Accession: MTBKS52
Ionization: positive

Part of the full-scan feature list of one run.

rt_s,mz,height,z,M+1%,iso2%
993,601.537,3.9e1,-,-,-
993,587.509,3.1e1,-,-,-
993,711.642,1.7e1,-,-,-
993,326.872,1.5e1,-,-,-
993,197.970,1.5e1,-,-,-
993,145.960,1.2e1,-,-,-
993,265.960,5.9e1,-,-,-
993,609.595,5.2e1,-,-,-
993,631.570,5.1e1,-,-,-
993,642.577,4.8e1,-,-,-
993,539.530,4.4e1,-,-,-
993,634.870,4.3e1,-,-,-
993,498.496,3.5e1,-,-,-
993,661.478,3.4e1,-,-,-
993,570.476,3.3e1,-,-,-
993,401.936,2.5e1,-,-,-
993,129.987,2.2e1,-,-,-
994,413.271,4.7e1,-,-,-
994,654.581,3.5e1,-,-,-
994,663.467,2.8e1,-,-,-
994,662.645,6.2e1,-,-,-
994,591.565,4.9e1,-,-,-
994,556.570,4.4e1,-,-,-
994,158.086,1.1e1,-,-,-
995,672.622,5.4e1,-,-,-
995,520.478,4.4e1,-,-,-
995,673.614,4.2e1,-,-,-
995,102.087,2.0e1,-,-,-
995,184.984,1.8e1,-,-,-
995,619.583,5.6e1,-,-,-
995,605.571,5.4e1,-,-,-
995,510.486,5.4e1,-,-,-
995,686.633,4.0e1,-,-,-
995,570.576,3.9e1,-,-,-
995,702.846,3.3e1,-,-,-
995,107.966,1.5e1,-,-,-
996,579.569,5.7e1,-,-,-
996,494.454,3.1e1,-,-,-
996,509.482,2.5e1,-,-,-
996,427.291,2.4e1,-,-,-
